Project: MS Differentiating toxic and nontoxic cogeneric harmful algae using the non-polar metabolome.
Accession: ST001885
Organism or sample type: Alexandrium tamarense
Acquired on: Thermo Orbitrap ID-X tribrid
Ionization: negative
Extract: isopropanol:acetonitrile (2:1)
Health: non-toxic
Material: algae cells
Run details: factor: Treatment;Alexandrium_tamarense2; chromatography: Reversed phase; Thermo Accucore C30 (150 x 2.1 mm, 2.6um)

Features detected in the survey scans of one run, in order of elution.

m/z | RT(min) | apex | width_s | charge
833.554 | 3.73 | 3.0e5 | 3 | 1
1049.661 | 3.73 | 2.3e5 | 4 | 1
345.104 | 3.73 | 2.2e5 | 9 | -
802.560 | 3.73 | 1.8e5 | 4 | -
815.453 | 3.73 | 1.4e5 | 5 | -
790.503 | 3.73 | 1.4e5 | 5 | -
693.495 | 3.73 | 1.4e5 | 6 | -
1031.561 | 3.73 | 1.3e5 | 6 | 1
507.443 | 3.74 | 3.6e5 | 5 | 1
789.516 | 3.74 | 3.6e5 | 4 | 1
467.411 | 3.74 | 2.5e5 | 6 | 1
695.631 | 3.74 | 2.2e5 | 7 | 1
451.416 | 3.74 | 1.8e5 | 8 | -
647.537 | 3.74 | 1.7e5 | 6 | -
747.510 | 3.74 | 1.7e5 | 4 | -
621.521 | 3.74 | 1.5e5 | 7 | -
509.458 | 3.74 | 1.5e5 | 7 | -
637.577 | 3.74 | 1.4e5 | 7 | 1
1009.611 | 3.74 | 1.3e5 | 3 | -
358.994 | 3.74 | 1.3e5 | 7 | -
633.546 | 3.74 | 1.2e5 | 11 | -
308.998 | 3.74 | 1.2e5 | 7 | -
735.615 | 3.74 | 1.2e5 | 10 | -
1139.621 | 3.75 | 1.7e5 | 3 | -
649.516 | 3.75 | 1.2e5 | 4 | -
721.541 | 3.75 | 1.2e5 | 3 | -
635.453 | 3.76 | 7.7e5 | 4 | 1
688.516 | 3.76 | 6.6e5 | 4 | 1
693.471 | 3.76 | 3.9e5 | 4 | 1
439.416 | 3.76 | 2.6e5 | 11 | 1
816.519 | 3.76 | 2.2e5 | 6 | 1
748.498 | 3.76 | 2.0e5 | 3 | 1
843.582 | 3.76 | 1.9e5 | 6 | -
1173.714 | 3.76 | 1.6e5 | 3 | 1
861.499 | 3.76 | 1.2e5 | 2 | -
606.474 | 3.76 | 1.2e5 | 2 | -
698.468 | 3.77 | 6.1e5 | 3 | -
765.516 | 3.77 | 3.0e5 | 4 | 1
649.577 | 3.77 | 2.6e5 | 6 | 1
859.667 | 3.77 | 2.4e5 | 5 | 1
906.632 | 3.77 | 2.4e5 | 3 | 1
709.526 | 3.77 | 2.2e5 | 6 | 1
634.505 | 3.77 | 1.9e5 | 4 | -
1027.583 | 3.77 | 1.7e5 | 2 | -
767.452 | 3.77 | 1.5e5 | 2 | -
970.510 | 3.77 | 1.2e5 | 4 | -
691.588 | 3.77 | 1.2e5 | 11 | -
857.651 | 3.77 | 1.2e5 | 8 | -
649.468 | 3.78 | 2.9e5 | 5 | 1
776.545 | 3.78 | 2.4e5 | 5 | 1
453.432 | 3.78 | 2.0e5 | 4 | -
875.562 | 3.78 | 1.9e5 | 2 | -
647.433 | 3.78 | 1.9e5 | 2 | -
679.624 | 3.78 | 1.6e5 | 8 | -
820.522 | 3.78 | 1.5e5 | 4 | -
707.510 | 3.78 | 1.3e5 | 2 | -
1455.055 | 3.79 | 2.6e5 | 3 | 1
1897.244 | 3.80 | 1.5e5 | 3 | 1
779.499 | 3.81 | 1.2e5 | 7 | 1
802.561 | 3.82 | 2.1e5 | 8 | -
834.567 | 3.83 | 6.7e5 | 6 | 1
597.452 | 3.84 | 3.4e5 | 7 | -
1519.088 | 3.85 | 2.9e5 | 4 | 1
1544.161 | 3.85 | 2.8e5 | 4 | 1
784.563 | 3.85 | 2.8e5 | 5 | 1
745.503 | 3.86 | 7.8e5 | 2 | -
912.582 | 3.86 | 6.2e5 | 9 | 1
784.574 | 3.86 | 2.2e5 | 6 | 1
716.487 | 3.86 | 1.9e5 | 4 | -
1713.182 | 3.86 | 1.2e5 | 6 | -
1607.172 | 3.87 | 5.5e5 | 7 | 1
598.455 | 3.88 | 1.6e5 | 6 | -
730.503 | 3.88 | 1.3e5 | 5 | -
746.543 | 3.89 | 1.8e5 | 9 | -
776.517 | 3.89 | 1.7e5 | 4 | -
586.479 | 3.89 | 1.6e5 | 4 | -
675.484 | 3.89 | 1.6e5 | 4 | -
551.469 | 3.89 | 1.3e5 | 3 | -
1365.950 | 3.90 | 6.5e5 | 3 | 1
746.506 | 3.90 | 5.0e5 | 9 | 1
899.605 | 3.90 | 3.3e5 | 3 | 1
846.529 | 3.90 | 2.7e5 | 5 | 1
727.516 | 3.90 | 2.5e5 | 3 | 1
521.459 | 3.90 | 2.5e5 | 5 | 1
605.551 | 3.90 | 2.0e5 | 6 | 1
857.651 | 3.90 | 1.6e5 | 7 | 1
619.375 | 3.90 | 1.1e5 | 3 | -
972.627 | 3.91 | 4.3e5 | 4 | 1
649.468 | 3.91 | 2.7e5 | 3 | 1
738.532 | 3.91 | 2.3e5 | 3 | 1
481.427 | 3.91 | 1.8e5 | 6 | 1
695.445 | 3.91 | 1.6e5 | 4 | 1
1543.083 | 3.91 | 1.4e5 | 3 | 1
999.499 | 3.91 | 1.3e5 | 3 | -
717.474 | 3.91 | 1.2e5 | 3 | -
735.615 | 3.91 | 1.1e5 | 3 | -
671.510 | 3.92 | 4.8e5 | 7 | 1
700.477 | 3.92 | 3.0e5 | 2 | 1
649.577 | 3.92 | 2.9e5 | 4 | 1
635.562 | 3.92 | 2.7e5 | 7 | 1
819.451 | 3.92 | 2.4e5 | 4 | 1
623.562 | 3.92 | 2.4e5 | 6 | -
1043.561 | 3.92 | 2.2e5 | 4 | 1
875.562 | 3.92 | 2.1e5 | 4 | 1
679.588 | 3.92 | 1.9e5 | 6 | 1
585.328 | 3.92 | 1.7e5 | 4 | -
1093.571 | 3.92 | 1.5e5 | 3 | -
565.520 | 3.92 | 1.5e5 | 12 | 1
621.546 | 3.92 | 1.3e5 | 11 | -
451.416 | 3.92 | 1.3e5 | 4 | -
772.558 | 3.93 | 3.1e5 | 5 | 1
736.492 | 3.93 | 1.5e5 | 3 | 1
811.475 | 3.93 | 1.2e5 | 3 | 1
1013.514 | 3.94 | 6.3e5 | 4 | 1
622.460 | 3.94 | 3.1e5 | 4 | 1
638.500 | 3.94 | 3.0e5 | 4 | 1
469.402 | 3.94 | 2.0e5 | 4 | -
746.467 | 3.94 | 1.7e5 | 3 | 1
231.932 | 3.94 | 1.5e5 | 6 | -
1615.129 | 3.94 | 1.4e5 | 3 | 1
577.520 | 3.94 | 1.3e5 | 4 | -
783.527 | 3.94 | 1.3e5 | 3 | -
807.519 | 3.94 | 1.2e5 | 2 | -
669.450 | 3.95 | 2.3e5 | 11 | -
1203.954 | 3.95 | 2.2e5 | 4 | 1
851.509 | 3.95 | 1.9e5 | 4 | -
1560.027 | 3.95 | 1.7e5 | 3 | 1
1403.024 | 3.95 | 1.3e5 | 2 | 1
1632.071 | 3.96 | 4.1e5 | 3 | 1
862.627 | 3.96 | 3.7e5 | 4 | 1
1433.002 | 3.96 | 3.3e5 | 3 | 1
871.558 | 3.96 | 3.0e5 | 4 | 1
674.477 | 3.96 | 1.6e5 | 5 | -
1130.917 | 3.96 | 1.4e5 | 2 | -
1123.664 | 3.96 | 1.3e5 | 4 | 1
1129.914 | 3.96 | 1.1e5 | 2 | -
883.519 | 3.97 | 6.7e5 | 5 | 1
684.449 | 3.97 | 1.6e5 | 4 | -
633.582 | 3.97 | 1.5e5 | 6 | -
915.457 | 3.97 | 1.3e5 | 3 | -
405.017 | 3.97 | 1.2e5 | 12 | -
1040.901 | 3.97 | 5.9e5 | 3 | 1
996.658 | 3.97 | 5.6e5 | 4 | 1
1459.016 | 3.97 | 1.4e5 | 3 | 1
651.484 | 3.98 | 4.0e5 | 4 | 1
745.541 | 3.98 | 3.6e5 | 5 | -
1239.972 | 3.98 | 3.0e5 | 3 | 1
632.438 | 3.98 | 2.9e5 | 5 | 1
1567.093 | 3.98 | 1.4e5 | 4 | 1
583.414 | 3.99 | 5.8e5 | 4 | -
790.561 | 3.99 | 5.3e5 | 4 | 1
1066.917 | 3.99 | 3.4e5 | 4 | 1
771.518 | 3.99 | 3.0e5 | 3 | 1
712.492 | 3.99 | 2.3e5 | 4 | 1
750.553 | 3.99 | 2.3e5 | 4 | 1
807.793 | 3.99 | 2.1e5 | 3 | 1
864.546 | 3.99 | 2.1e5 | 4 | 1
173.435 | 3.99 | 2.0e5 | 8 | -
883.849 | 3.99 | 1.9e5 | 3 | 1
786.530 | 3.99 | 1.5e5 | 4 | 1
697.526 | 3.99 | 1.3e5 | 6 | -
700.516 | 3.99 | 1.2e5 | 6 | -
724.484 | 3.99 | 1.2e5 | 4 | -
835.569 | 4.00 | 7.0e5 | 6 | 1
725.481 | 4.00 | 6.3e5 | 4 | 1
501.396 | 4.00 | 3.9e5 | 4 | 1
383.353 | 4.00 | 3.8e5 | 4 | 1
1105.913 | 4.00 | 2.2e5 | 3 | 1
772.513 | 4.00 | 2.1e5 | 4 | -
486.428 | 4.00 | 2.0e5 | 3 | -
1107.318 | 4.00 | 1.6e5 | 5 | 1
981.488 | 4.00 | 1.4e5 | 3 | 1
815.641 | 4.00 | 1.4e5 | 4 | -
717.495 | 4.01 | 5.2e5 | 4 | 1
1054.917 | 4.01 | 5.2e5 | 3 | 1
911.482 | 4.01 | 2.1e5 | 4 | 1
537.426 | 4.01 | 2.0e5 | 4 | -
159.975 | 4.01 | 1.6e5 | 3 | -
661.577 | 4.01 | 1.6e5 | 4 | -
1079.956 | 4.01 | 1.3e5 | 4 | 1
1409.958 | 4.01 | 1.2e5 | 3 | 1
631.567 | 4.01 | 1.2e5 | 6 | -
637.577 | 4.02 | 4.6e5 | 4 | 1
912.582 | 4.02 | 3.4e5 | 3 | 1
663.593 | 4.02 | 3.4e5 | 14 | -
715.500 | 4.02 | 2.9e5 | 3 | 1
535.474 | 4.02 | 2.4e5 | 4 | -
681.473 | 4.02 | 2.1e5 | 5 | -
825.540 | 4.02 | 1.9e5 | 6 | -
679.526 | 4.02 | 1.7e5 | 8 | -
605.442 | 4.02 | 1.6e5 | 3 | -
1079.898 | 4.02 | 1.6e5 | 3 | 1
547.511 | 4.02 | 1.5e5 | 4 | -
655.458 | 4.02 | 1.5e5 | 5 | -
693.604 | 4.02 | 1.5e5 | 11 | -
700.492 | 4.02 | 1.5e5 | 4 | -
698.468 | 4.02 | 1.2e5 | 4 | -
607.567 | 4.03 | 6.5e5 | 5 | 1
648.453 | 4.03 | 5.1e5 | 4 | 1
655.515 | 4.03 | 5.1e5 | 4 | 1
